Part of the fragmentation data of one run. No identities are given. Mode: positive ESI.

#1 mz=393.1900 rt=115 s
245.1354|100 393.1919|57 103.0588|48 97.0779|32 246.1403|23 153.0722|16 79.0572|16 131.0539|15 107.0532|13 201.1113|9 338.8594|9 104.0601|8 335.2410|7 110.0865|7 122.1024|5 160.1063|4

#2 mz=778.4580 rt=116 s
84.0473|100 136.0804|80 129.1098|68 84.0835|62 102.0593|56 140.1110|43 199.1493|28 70.0698|26 282.2918|26 185.1375|25 115.0907|22 396.1218|19 493.0890|19 208.1171|19 91.0605|18 544.2430|18 569.2914|18 683.3107|17 778.4638|17 637.2584|16 769.4337|15 93.0686|15 620.3146|15 517.2562|14 209.0996|14 568.2983|14 484.2593|13 490.1446|13 700.9152|13 226.1149|13 711.8969|13 569.3350|13 618.2819|13

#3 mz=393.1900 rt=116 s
245.1361|100 103.0591|81 393.1935|64 107.0539|32 97.0800|28 131.0527|14 246.1388|13 80.0566|10 93.0717|9 79.0581|8 116.0620|8 258.1475|7 110.0848|7 253.7325|6 136.0658|6 147.0516|6 127.1216|6 143.0793|6 110.0706|5 259.1563|5 130.0726|4 174.0579|4 199.1258|4 302.1407|4 153.0773|4 108.0571|4 152.1581|4 268.2577|4

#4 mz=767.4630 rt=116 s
102.0573|100 136.0811|89 70.0685|73 115.0907|70 129.1066|68 84.0845|65 130.0704|55 185.1370|53 84.0481|48 140.1112|47 226.1301|45 294.1411|43 282.2925|39 246.1348|33 763.3708|33 247.1124|32 326.1566|30 411.1984|28 620.3289|27 198.1287|26 211.1546|26 203.1133|24 229.1579|24 295.1336|23 213.0954|23 523.2725|21 249.1773|19 361.2160|18 734.5862|17 442.2163|17 573.2767|16 86.1001|16 264.1460|16 305.1885|15 603.2855|15 354.1645|14

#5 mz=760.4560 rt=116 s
136.0807|100 115.0903|92 226.1258|66 70.0697|54 84.0476|49 102.0596|45 198.1317|34 247.1149|34 249.1676|32 389.1921|31 231.1003|28 86.1013|27 282.2859|24 169.1382|24 620.3241|23 246.1296|20 208.1168|15 183.1178|14 140.0713|14 137.0856|14 264.1396|13 101.0741|13 185.1365|12 140.1125|12 202.0950|12 233.1358|12 203.1150|11 129.1075|11 523.2601|11 230.1270|11 248.1019|10 237.1336|10 243.1199|10 119.0592|10 129.0802|9 690.4633|9

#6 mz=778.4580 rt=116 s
136.0786|100 84.0499|75 84.0862|65 102.0602|61 86.0992|47 226.1232|34 154.1268|31 129.1094|31 185.1405|29 434.7168|27 70.0706|25 642.2952|20 383.1688|19 158.1246|19 528.2612|17 140.1116|17 508.2581|16 291.1516|16 496.5844|16 95.0906|15 115.0932|15 249.1627|14 115.0821|14 332.1400|14 769.4384|13 564.2879|13 726.3992|13 124.1154|13 319.1433|13 602.3362|13 416.1592|12 460.2686|12 480.7232|12 534.9375|12 573.3037|12

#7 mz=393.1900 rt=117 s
245.1359|100 393.1908|45 103.0590|44 97.0794|43 246.1418|32 107.0513|23 153.0708|17 110.0864|13 109.0815|11 79.0602|11 131.0523|9 302.1339|9 130.0700|8 199.1283|8 247.1355|6 294.8551|5 347.1773|5 336.8910|5 91.0577|5 144.0830|4 225.0883|4 278.8616|4 80.0524|4 158.0677|4 199.0953|4

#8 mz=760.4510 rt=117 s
226.1259|100 136.0807|74 115.0915|52 249.1650|45 282.2848|28 247.1147|24 246.1321|16 203.1061|15 389.1931|14 620.3221|14 264.1406|13 621.3163|13 213.0923|12 376.1600|12 198.1294|11 412.2274|11 227.1340|10 523.2648|9 233.1353|9 348.8253|9 169.1381|9 199.1200|9 274.1309|9 231.1021|8 283.2891|8 671.4512|8 637.3383|8 607.3160|8 278.1609|8 653.4380|7 208.1115|7 130.0547|7 124.1172|7 330.1850|7 413.2287|7 185.1347|7

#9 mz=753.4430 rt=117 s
102.0562|100 185.1350|89 140.1099|71 84.0486|46 626.8428|30 226.1215|29 517.3189|28 115.0870|24 504.2682|24 136.0777|22 425.2091|21 550.3729|20 86.1005|19 91.0602|18 167.1253|18 518.3165|17 680.3889|17 102.0664|17 90.0555|16 708.9039|16 570.7054|15 237.2301|14 253.1057|14 647.3330|13 595.3183|13 254.2485|13 317.2143|13 562.2943|13 753.4336|12 434.6913|12 140.0750|11 584.8542|11 449.2654|11 556.2674|11 107.0512|11 291.1406|11

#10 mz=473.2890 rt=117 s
144.0847|100 230.1087|37 229.1078|23 169.0874|23 158.1057|20 154.0696|19 173.1041|18 109.0818|17 184.1163|16 171.1009|15 200.0779|14 196.1211|14 286.1613|13 287.1841|13 211.1242|13 146.0636|12 130.0727|12 156.0856|12 188.0782|11 229.1642|11 70.0546|11 155.0778|10 143.0814|10 215.0916|10 182.0892|10 222.1000|9 100.0422|9 172.0662|9 396.2184|9 185.0804|8 168.0799|8 170.0667|8 209.1133|8 243.1214|7 86.0646|7 229.1790|7

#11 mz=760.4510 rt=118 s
115.0910|100 136.0790|79 226.1246|73 70.0683|57 102.0583|52 84.0476|46 249.1679|26 247.1131|25 198.1292|25 523.2720|22 282.2900|20 620.3215|18 86.1006|18 231.1045|18 689.4534|17 389.1954|17 227.1293|15 265.2580|15 169.1416|14 124.1182|13 274.1302|12 181.1026|12 264.1416|12 116.0959|11 213.0964|11 91.0591|11 246.1323|10 203.1102|10 260.1456|9 360.1921|9 199.1073|8 507.2565|8 723.3779|8 278.1595|8 637.3555|8 298.1674|7

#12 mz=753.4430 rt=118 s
140.1104|100 102.0608|99 185.1323|81 84.0470|50 517.3265|47 115.0911|40 254.2561|35 640.8619|33 226.1250|27 70.0693|24 753.4350|24 141.1183|20 229.1347|20 718.9250|18 282.1659|17 249.0935|17 636.6917|17 490.7745|16 135.0951|15 411.2050|15 139.1248|15 193.0834|14 233.1376|14 129.1066|14 680.4047|14 730.3285|13 197.1322|13 291.1541|13 404.2377|12 600.2784|12 167.1279|12 558.8099|12 86.1075|11 116.0750|11 693.3797|11
